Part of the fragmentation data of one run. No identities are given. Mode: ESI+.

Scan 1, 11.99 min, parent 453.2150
productMz = np.array([89.062, 109.100, 137.100, 175.031, 191.066, 196.060, 239.146, 258.116, 329.230, 367.265, 391.313, 410.274, 413.302, 435.279, 438.216, 438.240, 439.213, 439.229])
abundance = np.array([0.072, 0.122, 0.124, 0.044, 0.043, 0.043, 0.060, 0.046, 0.097, 0.054, 0.046, 0.044, 0.083, 0.067, 1.000, 0.058, 0.120, 0.105])

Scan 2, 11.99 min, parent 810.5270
productMz = np.array([57.074, 117.093, 201.112, 281.187, 363.111, 376.074, 404.398, 427.915, 465.397, 500.924, 556.759, 618.608, 714.465, 750.474, 751.997, 761.443, 782.834, 810.533])
abundance = np.array([0.023, 0.034, 0.020, 0.021, 0.029, 0.022, 0.028, 0.018, 0.021, 0.028, 0.022, 0.018, 0.030, 0.028, 0.020, 0.024, 0.033, 1.000])

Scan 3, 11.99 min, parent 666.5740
productMz = np.array([87.050, 147.109, 157.132, 159.101, 210.148, 282.286, 283.263, 284.266, 284.277, 309.280, 309.301, 311.304, 352.170, 374.959, 387.235, 447.287, 563.379, 621.434])
abundance = np.array([0.081, 0.095, 0.055, 0.055, 0.067, 0.075, 1.000, 0.197, 0.067, 0.751, 0.095, 0.092, 0.061, 0.061, 0.111, 0.115, 0.072, 0.106])

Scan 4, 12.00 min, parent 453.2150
productMz = np.array([94.074, 99.084, 140.106, 203.046, 221.092, 291.215, 292.280, 294.110, 341.217, 366.134, 371.161, 371.182, 413.313, 435.224, 438.220, 439.215, 439.230, 453.221])
abundance = np.array([0.061, 0.063, 0.056, 0.069, 0.056, 0.130, 0.056, 0.067, 0.065, 0.056, 0.106, 0.072, 0.067, 0.056, 1.000, 0.152, 0.133, 0.199])

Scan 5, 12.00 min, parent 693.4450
productMz = np.array([135.078, 239.147, 239.158, 297.191, 299.155, 309.279, 310.292, 361.222, 456.283, 561.373, 595.378, 602.411, 607.409, 642.104, 652.514, 653.231, 679.646, 693.442])
abundance = np.array([0.032, 0.018, 0.022, 0.021, 0.020, 0.103, 0.056, 0.034, 0.020, 0.036, 0.026, 0.026, 0.025, 0.031, 0.042, 0.021, 0.023, 1.000])

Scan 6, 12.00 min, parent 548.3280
productMz = np.array([93.065, 153.024, 210.146, 227.039, 251.177, 267.157, 337.136, 338.963, 354.172, 404.177, 431.187, 448.221, 481.273, 513.208, 514.477, 527.332, 531.409, 539.816])
abundance = np.array([0.309, 1.000, 0.485, 0.603, 0.382, 0.309, 0.397, 0.412, 0.309, 0.632, 0.441, 0.353, 0.309, 0.338, 0.353, 0.368, 0.338, 0.338])

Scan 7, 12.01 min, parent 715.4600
productMz = np.array([104.082, 133.101, 137.103, 186.125, 189.092, 214.138, 247.180, 259.940, 348.706, 581.924, 602.939, 640.216, 648.363, 660.982, 670.469, 681.506, 707.502, 715.454])
abundance = np.array([0.044, 0.065, 0.085, 0.093, 0.056, 0.047, 0.085, 0.054, 0.047, 0.091, 0.046, 0.054, 0.044, 0.109, 0.088, 0.091, 0.057, 1.000])

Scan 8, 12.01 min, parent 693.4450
productMz = np.array([224.920, 228.214, 309.275, 309.292, 345.170, 379.299, 381.083, 407.826, 506.405, 538.489, 553.208, 600.862, 609.075, 619.431, 640.474, 652.285, 669.112, 673.074])
abundance = np.array([0.230, 0.184, 0.375, 1.000, 0.256, 0.296, 0.191, 0.243, 0.375, 0.250, 0.559, 0.210, 0.210, 0.191, 0.217, 0.375, 0.756, 0.210])

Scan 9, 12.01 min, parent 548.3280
productMz = np.array([126.022, 185.120, 188.147, 245.090, 251.125, 259.132, 263.244, 367.187, 390.876, 427.207, 449.194, 466.239, 470.264, 505.169, 507.226, 510.360, 511.212, 513.367])
abundance = np.array([0.815, 0.611, 0.556, 0.778, 0.463, 1.000, 0.463, 0.871, 0.463, 0.648, 0.482, 0.926, 0.630, 0.519, 0.537, 0.537, 0.463, 0.500])

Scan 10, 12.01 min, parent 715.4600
productMz = np.array([155.106, 173.153, 184.089, 244.163, 297.176, 401.260, 421.304, 431.263, 503.313, 547.164, 547.451, 579.778, 631.484, 674.703, 675.258, 687.433, 698.542, 709.384])
abundance = np.array([0.333, 0.651, 0.397, 0.428, 0.333, 0.476, 0.381, 0.635, 0.413, 0.555, 0.508, 0.349, 0.492, 0.889, 0.540, 0.413, 0.571, 1.000])

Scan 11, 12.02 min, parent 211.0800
productMz = np.array([79.055, 127.050, 128.062, 137.087, 142.077, 153.070, 155.087, 166.081, 168.095, 170.020, 178.084, 179.075, 181.069, 183.109, 193.100, 195.085, 196.089, 197.094])
abundance = np.array([0.049, 0.057, 0.062, 0.105, 0.057, 0.170, 0.229, 0.075, 0.270, 0.062, 0.059, 0.064, 0.121, 0.080, 0.103, 0.172, 1.000, 0.072])

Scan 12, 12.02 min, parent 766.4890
productMz = np.array([95.080, 242.107, 341.185, 367.187, 469.447, 567.378, 583.504, 600.396, 605.280, 605.382, 618.916, 636.351, 642.914, 684.940, 721.438, 723.507, 762.660, 766.493])
abundance = np.array([0.042, 0.024, 0.023, 0.025, 0.023, 0.034, 0.052, 0.053, 0.042, 0.030, 0.024, 0.023, 0.025, 0.024, 0.027, 0.034, 0.032, 1.000])

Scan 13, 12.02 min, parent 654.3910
productMz = np.array([174.028, 210.157, 269.248, 283.259, 283.267, 297.231, 297.277, 298.279, 311.300, 336.158, 367.187, 395.223, 462.340, 470.666, 474.127, 539.833, 541.345, 632.059])
abundance = np.array([0.205, 0.179, 0.610, 0.615, 0.888, 0.168, 1.000, 0.326, 0.158, 0.174, 0.258, 0.153, 0.258, 0.289, 0.216, 0.542, 0.258, 0.211])

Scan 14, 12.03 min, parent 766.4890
productMz = np.array([164.098, 175.133, 193.139, 229.796, 233.808, 235.170, 245.155, 284.035, 371.174, 374.227, 415.243, 517.009, 564.390, 668.276, 720.417, 723.401, 736.036, 751.325])
abundance = np.array([0.689, 0.556, 0.578, 0.911, 0.978, 0.467, 0.578, 0.556, 0.467, 0.667, 0.534, 0.800, 0.667, 1.000, 0.756, 0.778, 0.556, 0.556])

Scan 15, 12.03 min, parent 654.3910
productMz = np.array([196.137, 255.230, 269.259, 283.267, 284.264, 284.282, 297.271, 297.285, 311.285, 441.049, 445.377, 456.301, 467.319, 541.345, 613.330, 614.958, 626.849, 654.393])
abundance = np.array([0.428, 0.217, 0.279, 1.000, 0.379, 0.163, 0.186, 0.985, 0.281, 0.172, 0.291, 0.251, 0.286, 0.222, 0.202, 0.182, 0.187, 0.550])

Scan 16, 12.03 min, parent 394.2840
productMz = np.array([100.040, 101.103, 110.956, 118.964, 119.085, 178.059, 200.042, 223.108, 227.149, 251.081, 254.873, 270.193, 305.095, 333.332, 350.236, 350.251, 353.295, 366.221])
abundance = np.array([0.867, 0.467, 0.444, 0.444, 0.711, 0.467, 0.734, 0.534, 1.000, 0.622, 0.444, 0.444, 0.889, 0.689, 0.912, 0.667, 0.534, 0.489])

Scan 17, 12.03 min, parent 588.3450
productMz = np.array([89.066, 101.056, 119.017, 162.997, 208.134, 231.110, 261.184, 299.010, 343.241, 371.246, 378.966, 383.248, 384.194, 448.428, 528.896, 544.300, 555.926, 569.416])
abundance = np.array([0.319, 0.383, 0.330, 0.489, 0.255, 0.266, 0.319, 1.000, 0.617, 0.298, 0.255, 0.415, 0.553, 0.330, 0.277, 0.362, 0.266, 0.341])

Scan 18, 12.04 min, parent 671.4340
productMz = np.array([133.092, 143.087, 196.132, 265.201, 266.902, 329.748, 358.210, 377.274, 410.262, 533.341, 574.243, 577.798, 590.460, 605.335, 652.635, 654.426, 654.449, 671.437])
abundance = np.array([0.095, 0.043, 0.039, 0.034, 0.038, 0.036, 0.069, 0.036, 0.038, 0.031, 0.039, 0.044, 0.032, 0.089, 0.043, 0.039, 0.051, 1.000])

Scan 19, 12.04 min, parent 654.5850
productMz = np.array([196.139, 210.148, 210.157, 214.146, 269.250, 269.260, 283.264, 283.281, 293.208, 297.281, 311.293, 311.308, 312.302, 314.190, 445.267, 468.304, 502.318, 560.291])
abundance = np.array([0.226, 0.198, 0.175, 0.231, 0.352, 0.213, 0.890, 0.165, 0.287, 1.000, 0.337, 0.348, 0.424, 0.155, 0.165, 0.174, 0.170, 0.245])

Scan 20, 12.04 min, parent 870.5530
productMz = np.array([196.130, 272.099, 415.268, 628.884, 651.390, 658.450, 676.420, 690.111, 690.933, 738.298, 788.452, 825.136, 830.399, 853.555, 854.554, 854.584, 863.318, 870.548])
abundance = np.array([0.015, 0.014, 0.029, 0.015, 0.015, 0.022, 0.017, 0.015, 0.014, 0.030, 0.015, 0.017, 0.015, 0.030, 0.037, 0.014, 0.020, 1.000])

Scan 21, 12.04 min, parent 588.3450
productMz = np.array([69.071, 97.073, 101.057, 112.957, 117.088, 133.085, 150.096, 211.109, 258.184, 273.238, 355.225, 386.238, 456.125, 463.182, 482.357, 508.286, 564.484, 574.320])
abundance = np.array([0.569, 0.517, 0.655, 0.465, 0.500, 0.569, 0.655, 0.914, 0.586, 1.000, 0.793, 0.569, 0.569, 0.604, 0.483, 0.672, 0.569, 0.966])

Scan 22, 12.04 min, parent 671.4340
productMz = np.array([193.143, 210.154, 222.157, 245.112, 253.159, 259.171, 348.056, 358.215, 360.065, 382.216, 422.372, 452.289, 483.809, 488.207, 547.349, 626.399, 653.397, 671.441])
abundance = np.array([0.043, 0.054, 0.054, 0.053, 0.034, 0.037, 0.032, 0.045, 0.060, 0.102, 0.036, 0.038, 0.036, 0.034, 0.048, 0.060, 0.037, 1.000])

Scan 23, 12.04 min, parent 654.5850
productMz = np.array([103.077, 196.132, 210.145, 214.149, 269.250, 283.267, 284.264, 297.273, 298.282, 311.294, 311.307, 459.295, 544.269, 565.055, 579.203, 609.396, 615.304, 626.054])
abundance = np.array([0.089, 0.304, 0.163, 0.114, 0.396, 1.000, 0.123, 0.524, 0.187, 0.255, 0.227, 0.123, 0.129, 0.107, 0.092, 0.138, 0.196, 0.092])

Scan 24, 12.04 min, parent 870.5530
productMz = np.array([115.084, 168.111, 383.149, 582.709, 613.501, 633.811, 639.317, 669.458, 680.759, 750.335, 774.980, 777.227, 823.719, 827.442, 853.552, 853.603, 867.774, 870.549])
abundance = np.array([0.027, 0.012, 0.013, 0.011, 0.018, 0.011, 0.025, 0.017, 0.011, 0.017, 0.012, 0.021, 0.014, 0.012, 0.026, 0.020, 0.011, 1.000])

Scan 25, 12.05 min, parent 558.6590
productMz = np.array([117.094, 131.108, 134.021, 245.120, 279.068, 355.850, 369.940, 385.264, 401.181, 437.773, 438.265, 465.286, 483.297, 507.277, 518.344, 519.249, 523.395, 528.438])
abundance = np.array([0.134, 0.161, 0.204, 0.247, 0.495, 0.134, 0.188, 0.145, 0.188, 0.140, 0.177, 0.140, 0.194, 0.253, 1.000, 0.272, 0.140, 0.264])

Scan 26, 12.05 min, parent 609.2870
productMz = np.array([101.060, 159.105, 167.112, 203.174, 209.046, 212.117, 217.144, 281.189, 282.185, 295.176, 327.163, 329.142, 366.731, 512.423, 517.335, 527.368, 549.482, 588.052])
abundance = np.array([0.253, 0.181, 0.247, 0.281, 0.163, 0.283, 0.229, 1.000, 0.193, 0.470, 0.614, 0.199, 0.163, 0.181, 0.181, 0.169, 0.259, 0.584])

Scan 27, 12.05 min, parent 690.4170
productMz = np.array([165.099, 253.108, 281.188, 368.188, 371.101, 393.213, 462.316, 483.761, 505.811, 512.475, 535.119, 577.373, 579.221, 589.370, 631.364, 651.382, 657.398, 672.468])
abundance = np.array([0.547, 0.390, 0.656, 0.484, 0.562, 0.390, 0.687, 1.000, 0.375, 0.578, 0.438, 0.890, 0.406, 0.500, 0.578, 0.390, 0.578, 0.469])

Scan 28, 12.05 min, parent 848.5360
productMz = np.array([133.083, 233.162, 309.229, 352.971, 435.978, 505.331, 516.443, 545.129, 554.725, 555.243, 564.520, 636.071, 707.416, 752.480, 808.318, 808.917, 841.701, 848.537])
abundance = np.array([0.006, 0.008, 0.007, 0.008, 0.008, 0.006, 0.006, 0.008, 0.019, 0.006, 0.007, 0.017, 0.009, 0.011, 0.007, 0.013, 0.007, 1.000])

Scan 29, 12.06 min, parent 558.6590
productMz = np.array([117.103, 225.141, 259.173, 279.072, 281.188, 306.283, 368.963, 428.207, 449.436, 476.451, 497.152, 511.251, 517.337, 540.351, 548.492, 552.093, 554.704])
abundance = np.array([0.284, 0.284, 0.477, 0.545, 1.000, 0.295, 0.477, 0.284, 0.273, 0.329, 0.261, 0.477, 0.318, 0.421, 0.261, 0.409, 0.284])

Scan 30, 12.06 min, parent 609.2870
productMz = np.array([193.128, 212.124, 223.987, 253.155, 281.197, 282.192, 283.200, 286.082, 295.183, 329.134, 367.199, 444.378, 466.434, 496.310, 588.025, 588.065, 591.400, 609.296])
abundance = np.array([0.302, 0.309, 0.365, 0.302, 0.870, 1.000, 0.365, 0.267, 0.288, 0.688, 0.400, 0.344, 0.253, 0.246, 0.288, 0.379, 0.274, 0.938])

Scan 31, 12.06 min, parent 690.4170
productMz = np.array([97.028, 145.126, 178.128, 280.160, 345.186, 356.809, 379.218, 394.288, 399.239, 404.162, 517.376, 534.321, 538.389, 553.170, 558.425, 603.425, 607.086, 627.392])
abundance = np.array([0.564, 0.795, 0.975, 1.000, 0.744, 0.539, 0.692, 0.539, 0.641, 0.641, 0.667, 0.897, 0.667, 0.718, 0.615, 0.667, 0.744, 0.769])

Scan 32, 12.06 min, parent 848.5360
productMz = np.array([127.042, 157.090, 175.133, 261.177, 377.867, 412.307, 456.396, 510.303, 548.518, 549.301, 604.924, 617.391, 678.452, 727.919, 799.604, 806.024, 828.317, 848.538])
abundance = np.array([0.007, 0.006, 0.009, 0.008, 0.009, 0.007, 0.006, 0.007, 0.006, 0.006, 0.007, 0.010, 0.011, 0.007, 0.008, 0.009, 0.017, 1.000])

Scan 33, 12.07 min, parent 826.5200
productMz = np.array([165.032, 360.103, 482.350, 665.300, 719.092, 782.187, 823.038, 826.523])
abundance = np.array([0.005, 0.007, 0.006, 0.007, 0.006, 0.006, 0.005, 1.000])

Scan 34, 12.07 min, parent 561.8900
productMz = np.array([60.058, 108.087, 115.077, 117.091, 118.098, 175.129, 224.120, 265.120, 275.062, 306.201, 330.181, 375.336, 403.856, 408.079, 409.285, 420.893, 543.377, 544.339])
abundance = np.array([0.663, 0.547, 0.880, 0.756, 0.372, 0.513, 0.465, 0.500, 0.419, 0.768, 0.430, 0.663, 0.407, 0.465, 0.454, 0.384, 0.454, 1.000])

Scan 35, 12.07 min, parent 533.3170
productMz = np.array([97.104, 117.094, 183.091, 203.015, 222.120, 267.204, 270.137, 288.221, 303.166, 306.145, 354.742, 419.363, 435.364, 449.220, 461.952, 489.293, 491.796, 511.322])
abundance = np.array([0.362, 0.228, 0.209, 0.314, 0.390, 0.238, 0.228, 0.257, 0.248, 0.219, 0.238, 1.000, 0.209, 0.352, 0.209, 0.228, 0.286, 0.267])

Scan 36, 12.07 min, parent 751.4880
productMz = np.array([140.069, 152.144, 207.103, 208.141, 236.150, 249.176, 280.186, 301.853, 399.371, 460.230, 473.322, 488.209, 622.378, 627.103, 656.932, 688.590, 722.443, 751.495])
abundance = np.array([0.047, 0.034, 0.027, 0.046, 0.041, 0.042, 0.034, 0.027, 0.028, 0.032, 0.033, 0.057, 0.064, 0.038, 0.062, 0.030, 0.046, 1.000])

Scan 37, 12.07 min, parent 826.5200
productMz = np.array([329.186, 553.335, 630.615, 657.111, 706.369, 708.169, 804.526, 812.432, 826.522])
abundance = np.array([0.006, 0.006, 0.006, 0.006, 0.012, 0.005, 0.013, 0.005, 1.000])

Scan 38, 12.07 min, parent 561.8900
productMz = np.array([117.089, 117.102, 175.144, 233.175, 250.146, 252.202, 265.115, 273.109, 283.211, 359.322, 439.798, 440.817, 520.417, 521.316, 538.632, 543.460, 544.007, 544.019])
abundance = np.array([0.692, 0.438, 0.935, 0.715, 0.317, 0.346, 0.335, 0.577, 0.750, 0.369, 0.450, 0.346, 0.323, 0.381, 0.450, 0.450, 0.474, 1.000])

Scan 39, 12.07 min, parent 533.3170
productMz = np.array([123.119, 157.123, 192.149, 217.119, 222.115, 264.942, 273.126, 349.240, 377.226, 392.318, 445.659, 448.217, 449.222, 452.166, 482.474, 496.291, 497.229, 515.401])
abundance = np.array([0.300, 0.338, 0.350, 0.350, 0.550, 0.338, 0.425, 0.300, 0.338, 0.325, 0.425, 0.300, 0.300, 0.412, 0.300, 0.388, 1.000, 0.362])

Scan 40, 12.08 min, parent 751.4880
productMz = np.array([147.101, 178.145, 259.169, 261.140, 333.287, 423.238, 573.721, 581.933, 589.729, 605.899, 645.949, 670.955, 676.435, 712.193, 728.449, 728.801, 734.546, 751.498])
abundance = np.array([0.023, 0.037, 0.027, 0.027, 0.022, 0.024, 0.030, 0.029, 0.026, 0.028, 0.025, 0.036, 0.029, 0.036, 0.024, 0.026, 0.037, 1.000])

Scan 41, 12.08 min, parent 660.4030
productMz = np.array([115.074, 117.090, 160.112, 254.119, 386.365, 389.253, 425.229, 428.305, 469.381, 475.302, 517.485, 518.477, 529.673, 539.494, 598.278, 620.401, 621.414, 625.442])
abundance = np.array([0.750, 0.712, 0.827, 0.827, 0.635, 0.731, 0.693, 0.577, 0.943, 0.577, 0.558, 0.866, 0.962, 0.654, 1.000, 0.962, 0.673, 0.577])

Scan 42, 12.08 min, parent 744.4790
productMz = np.array([195.006, 213.114, 223.899, 283.209, 408.294, 510.437, 545.344, 597.075, 609.080, 637.014, 646.412, 668.301, 685.611, 686.378, 693.920, 701.974, 702.910, 744.489])
abundance = np.array([0.017, 0.014, 0.023, 0.016, 0.016, 0.020, 0.016, 0.019, 0.025, 0.026, 0.014, 0.014, 0.020, 0.017, 0.021, 0.014, 0.019, 1.000])

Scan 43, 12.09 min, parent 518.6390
productMz = np.array([80.026, 107.091, 109.066, 200.117, 211.179, 242.174, 281.190, 333.185, 348.973, 357.082, 440.674, 452.346, 474.323, 475.247, 479.297, 496.827, 500.969, 501.330])
abundance = np.array([0.364, 0.424, 0.545, 0.409, 0.379, 0.455, 0.515, 0.515, 0.455, 0.500, 0.440, 0.697, 1.000, 0.394, 0.606, 0.394, 0.455, 0.470])

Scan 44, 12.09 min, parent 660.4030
productMz = np.array([73.069, 227.126, 230.154, 236.139, 295.165, 299.194, 311.161, 317.148, 385.174, 411.185, 485.310, 492.279, 496.319, 508.298, 594.504, 597.375, 625.445, 632.374])
abundance = np.array([0.394, 0.578, 1.000, 0.521, 0.549, 0.690, 0.394, 0.549, 0.803, 0.535, 0.465, 0.408, 0.408, 0.394, 0.451, 0.676, 0.549, 0.634])

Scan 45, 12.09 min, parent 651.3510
productMz = np.array([281.689, 329.166, 339.166, 372.259, 381.169, 381.185, 389.256, 391.394, 394.856, 525.367, 529.669, 537.497, 537.911, 580.131, 581.459, 610.365, 610.387, 611.360])
abundance = np.array([0.186, 0.214, 1.000, 0.200, 0.409, 0.250, 0.200, 0.200, 0.193, 0.257, 0.407, 0.336, 0.221, 0.214, 0.243, 0.256, 0.415, 0.236])

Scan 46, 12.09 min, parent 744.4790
productMz = np.array([98.923, 108.084, 119.090, 225.254, 240.114, 288.695, 354.227, 476.787, 544.002, 574.243, 647.503, 703.376, 715.427, 716.448, 716.958, 727.429, 727.507, 735.979])
abundance = np.array([0.473, 0.466, 0.192, 0.192, 0.267, 0.205, 0.185, 0.582, 0.233, 0.185, 0.205, 0.233, 0.192, 1.000, 0.452, 0.281, 0.610, 0.226])

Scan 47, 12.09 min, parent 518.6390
productMz = np.array([133.087, 144.076, 148.068, 183.152, 189.090, 250.173, 255.070, 276.075, 284.214, 322.279, 362.190, 418.276, 442.805, 447.296, 474.310, 490.230, 494.802, 501.253])
abundance = np.array([0.500, 0.863, 0.454, 0.606, 0.500, 0.454, 0.485, 0.409, 0.500, 0.439, 0.757, 0.727, 0.924, 0.606, 1.000, 0.454, 0.515, 0.909])

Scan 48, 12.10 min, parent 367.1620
productMz = np.array([96.922, 107.048, 149.101, 163.045, 178.104, 179.066, 195.107, 211.146, 247.248, 261.189, 277.106, 279.157, 282.154, 322.177, 325.983, 326.178, 326.937, 332.182])
abundance = np.array([0.457, 0.413, 0.783, 0.522, 0.522, 1.000, 0.783, 0.522, 0.522, 0.522, 0.435, 0.500, 0.630, 0.848, 0.500, 0.630, 0.457, 0.978])

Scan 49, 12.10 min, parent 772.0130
productMz = np.array([90.069, 188.098, 207.066, 265.151, 505.258, 547.207, 552.510, 638.853, 698.491, 725.502, 732.340, 738.476, 738.975, 739.002, 739.468, 739.505, 744.503, 772.021])
abundance = np.array([0.154, 0.120, 0.100, 0.067, 0.090, 0.067, 0.141, 0.118, 0.069, 0.097, 0.100, 1.000, 0.444, 0.286, 0.159, 0.238, 0.077, 0.079])

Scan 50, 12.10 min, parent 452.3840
productMz = np.array([134.098, 138.119, 149.030, 163.152, 164.155, 180.175, 222.223, 222.249, 239.161, 260.244, 306.318, 334.293, 334.317, 334.333, 352.320, 407.148, 411.283, 425.287])
abundance = np.array([0.100, 0.067, 0.133, 0.087, 0.103, 0.225, 0.065, 0.065, 0.087, 0.065, 0.108, 0.076, 1.000, 0.179, 0.065, 0.076, 0.168, 0.068])

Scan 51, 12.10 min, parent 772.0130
productMz = np.array([166.085, 266.160, 286.717, 403.052, 421.252, 441.959, 505.352, 510.293, 645.350, 717.944, 738.471, 738.975, 739.008, 739.464, 739.486, 739.975, 750.021, 772.024])
abundance = np.array([0.052, 0.041, 0.057, 0.036, 0.044, 0.035, 0.051, 0.039, 0.037, 0.041, 1.000, 0.238, 0.063, 0.059, 0.145, 0.054, 0.060, 0.115])

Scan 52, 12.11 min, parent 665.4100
productMz = np.array([87.042, 156.098, 173.115, 221.080, 241.037, 259.158, 281.191, 283.266, 284.223, 297.196, 347.102, 409.180, 450.362, 527.142, 551.676, 603.516, 607.402, 652.115])
abundance = np.array([0.386, 0.318, 0.364, 0.318, 0.386, 0.341, 0.409, 0.375, 0.443, 0.364, 0.352, 0.341, 0.364, 0.307, 0.375, 1.000, 0.477, 0.307])

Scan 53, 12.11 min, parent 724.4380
productMz = np.array([89.058, 133.087, 177.104, 177.120, 196.143, 199.127, 221.145, 265.166, 335.157, 456.342, 503.584, 601.455, 616.916, 671.345, 694.454, 694.932, 694.960, 724.447])
abundance = np.array([0.010, 0.013, 0.006, 0.014, 0.005, 0.008, 0.006, 0.006, 0.006, 0.006, 0.007, 0.005, 0.006, 0.005, 0.010, 0.006, 0.007, 1.000])

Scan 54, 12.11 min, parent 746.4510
productMz = np.array([133.089, 140.075, 175.099, 177.111, 185.088, 199.135, 415.263, 606.373, 647.653, 713.960, 716.941, 716.980, 724.118, 746.460])
abundance = np.array([0.015, 0.006, 0.012, 0.005, 0.006, 0.006, 0.005, 0.006, 0.007, 0.005, 0.009, 0.007, 0.007, 1.000])

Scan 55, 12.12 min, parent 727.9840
productMz = np.array([89.063, 144.081, 155.191, 210.148, 210.162, 322.737, 392.693, 464.202, 531.088, 640.923, 670.445, 694.440, 694.460, 694.949, 695.444, 695.470, 705.049, 709.143])
abundance = np.array([0.095, 0.109, 0.109, 0.181, 0.129, 0.121, 0.147, 0.092, 0.112, 0.132, 0.106, 0.811, 1.000, 0.681, 0.589, 0.262, 0.126, 0.150])

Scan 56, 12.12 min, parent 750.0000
productMz = np.array([87.042, 116.081, 210.121, 395.183, 429.986, 445.312, 544.535, 563.357, 646.185, 694.949, 708.959, 715.935, 716.461, 716.960, 717.466, 728.464, 735.738, 737.178])
abundance = np.array([0.038, 0.042, 0.058, 0.054, 0.057, 0.053, 0.042, 0.080, 0.054, 0.093, 0.050, 0.048, 1.000, 0.974, 0.437, 0.048, 0.039, 0.042])

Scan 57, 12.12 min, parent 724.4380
productMz = np.array([133.084, 177.123, 648.697, 694.953, 695.453, 695.968, 724.449])
abundance = np.array([0.008, 0.006, 0.014, 0.024, 0.006, 0.009, 1.000])

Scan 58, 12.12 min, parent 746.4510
productMz = np.array([133.089, 176.022, 176.070, 223.160, 267.066, 457.348, 512.079, 562.679, 576.680, 618.402, 631.546, 635.844, 666.423, 716.471, 716.967, 717.448, 717.473, 746.459])
abundance = np.array([0.007, 0.007, 0.007, 0.010, 0.010, 0.009, 0.029, 0.007, 0.007, 0.008, 0.008, 0.011, 0.008, 0.056, 0.027, 0.016, 0.034, 1.000])

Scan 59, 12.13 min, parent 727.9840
productMz = np.array([112.110, 144.075, 188.104, 188.117, 232.133, 242.097, 279.184, 349.273, 377.211, 485.979, 542.424, 618.242, 694.405, 694.451, 694.948, 695.462, 695.956, 710.921])
abundance = np.array([0.055, 0.060, 0.077, 0.183, 0.052, 0.075, 0.058, 0.058, 0.057, 0.051, 0.048, 0.064, 0.049, 1.000, 0.927, 0.190, 0.084, 0.051])

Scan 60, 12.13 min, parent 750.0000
productMz = np.array([89.058, 115.081, 191.144, 208.142, 301.856, 313.311, 408.277, 462.998, 477.129, 518.679, 668.423, 716.459, 716.488, 716.934, 716.963, 717.460, 717.973, 750.008])
abundance = np.array([0.048, 0.077, 0.055, 0.109, 0.077, 0.070, 0.048, 0.059, 0.091, 0.068, 0.048, 1.000, 0.419, 0.130, 0.489, 0.161, 0.046, 0.109])

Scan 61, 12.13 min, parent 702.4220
productMz = np.array([89.061, 133.085, 133.091, 177.109, 221.137, 301.086, 672.426, 672.940])
abundance = np.array([0.508, 0.672, 0.380, 0.636, 0.360, 0.291, 0.878, 1.000])

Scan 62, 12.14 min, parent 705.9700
productMz = np.array([89.058, 89.069, 111.117, 210.122, 426.187, 427.319, 490.890, 504.312, 519.317, 523.267, 564.509, 593.066, 643.915, 672.429, 672.454, 672.935, 673.439, 705.976])
abundance = np.array([0.043, 0.073, 0.069, 0.095, 0.038, 0.038, 0.041, 0.054, 0.036, 0.051, 0.037, 0.040, 0.040, 1.000, 0.239, 0.723, 0.262, 0.064])

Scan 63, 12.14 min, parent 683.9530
productMz = np.array([133.086, 133.091, 144.086, 166.089, 166.096, 188.105, 322.741, 449.324, 458.320, 464.164, 485.302, 485.350, 498.856, 601.944, 650.396, 650.422, 650.927, 651.427])
abundance = np.array([0.314, 0.101, 0.174, 0.199, 0.150, 0.217, 0.101, 0.065, 0.109, 0.076, 0.110, 0.067, 0.109, 0.067, 0.138, 0.770, 1.000, 0.123])

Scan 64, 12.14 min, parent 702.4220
productMz = np.array([89.060, 116.082, 133.089, 313.314, 459.291, 628.606, 672.439, 672.931, 672.952, 673.440, 673.935, 679.449])
abundance = np.array([0.411, 0.343, 0.347, 0.445, 0.373, 0.385, 0.638, 0.856, 1.000, 0.897, 0.322, 0.614])

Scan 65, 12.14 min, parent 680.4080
productMz = np.array([133.086, 177.112, 650.415, 650.917, 650.936, 651.417, 651.922])
abundance = np.array([0.531, 0.405, 0.468, 0.781, 0.778, 1.000, 0.684])

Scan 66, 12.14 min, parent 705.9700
productMz = np.array([144.084, 166.094, 224.902, 233.816, 281.194, 327.228, 452.285, 461.285, 525.328, 579.319, 601.396, 658.433, 672.428, 672.939, 673.412, 673.441, 678.394, 692.477])
abundance = np.array([0.049, 0.038, 0.055, 0.048, 0.058, 0.070, 0.034, 0.050, 0.031, 0.048, 0.032, 0.047, 1.000, 0.627, 0.061, 0.196, 0.034, 0.046])

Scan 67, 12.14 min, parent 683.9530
productMz = np.array([145.106, 166.084, 184.113, 377.214, 402.187, 422.240, 429.104, 482.124, 557.370, 647.925, 649.921, 650.423, 650.478, 650.891, 650.921, 651.414, 651.433, 667.396])
abundance = np.array([0.043, 0.076, 0.047, 0.081, 0.040, 0.079, 0.043, 0.066, 0.058, 0.054, 0.052, 1.000, 0.079, 0.051, 0.346, 0.111, 0.038, 0.054])

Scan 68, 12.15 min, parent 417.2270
productMz = np.array([341.356, 377.285, 384.242, 387.796, 399.245, 400.247, 400.269])
abundance = np.array([0.027, 0.023, 0.021, 0.022, 1.000, 0.201, 0.057])

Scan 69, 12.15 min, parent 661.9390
productMz = np.array([89.061, 133.087, 144.074, 144.081, 166.099, 177.115, 188.103, 232.128, 328.375, 378.237, 621.378, 628.409, 628.896, 629.398, 629.424, 639.912, 645.400, 661.929])
abundance = np.array([0.119, 0.125, 0.116, 0.173, 0.135, 0.070, 0.162, 0.071, 0.065, 0.155, 0.063, 1.000, 0.191, 0.140, 0.071, 0.065, 0.079, 0.125])

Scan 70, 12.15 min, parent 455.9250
productMz = np.array([84.044, 131.091, 137.133, 157.042, 161.037, 165.038, 171.003, 177.137, 240.175, 255.173, 266.206, 301.042, 324.904, 331.149, 342.756, 386.206, 415.230, 420.196])
abundance = np.array([0.392, 0.628, 0.392, 0.549, 0.530, 0.588, 0.392, 0.471, 0.373, 0.431, 0.471, 0.431, 0.392, 1.000, 0.451, 0.961, 0.726, 0.392])

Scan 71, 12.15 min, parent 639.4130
productMz = np.array([89.058, 97.106, 115.120, 133.082, 144.080, 166.090, 166.102, 177.114, 188.104, 196.133, 221.151, 443.307, 445.287, 600.046, 606.393, 606.902, 622.641, 639.413])
abundance = np.array([0.167, 0.167, 0.185, 0.440, 0.178, 0.488, 0.525, 0.306, 0.324, 0.221, 0.174, 0.267, 0.160, 0.174, 1.000, 0.199, 0.221, 0.326])

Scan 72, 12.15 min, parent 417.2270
productMz = np.array([283.204, 295.194, 399.245, 400.244, 400.259])
abundance = np.array([0.030, 0.024, 1.000, 0.129, 0.091])

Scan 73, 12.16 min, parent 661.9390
productMz = np.array([71.090, 133.085, 144.076, 166.089, 177.110, 188.109, 289.172, 493.269, 564.644, 621.362, 628.405, 628.434, 628.906, 628.936, 629.405, 629.435, 636.907, 641.290])
abundance = np.array([0.046, 0.045, 0.093, 0.047, 0.052, 0.066, 0.038, 0.049, 0.038, 0.050, 1.000, 0.153, 0.539, 0.208, 0.274, 0.037, 0.071, 0.047])

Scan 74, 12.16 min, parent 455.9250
productMz = np.array([74.096, 167.182, 169.069, 185.128, 192.985, 239.994, 255.230, 256.822, 288.143, 329.145, 331.222, 334.187, 346.125, 383.199, 410.320, 415.305, 416.295, 441.291])
abundance = np.array([0.408, 0.368, 0.316, 0.342, 0.289, 0.316, 0.263, 0.276, 0.263, 0.368, 0.276, 0.368, 0.342, 0.316, 0.355, 1.000, 0.421, 0.316])

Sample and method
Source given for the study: cover crops
Preparation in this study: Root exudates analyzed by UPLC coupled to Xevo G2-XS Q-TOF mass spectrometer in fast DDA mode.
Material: root exudate
Study: CoverCrop RootExudates LCMS/MS DDA
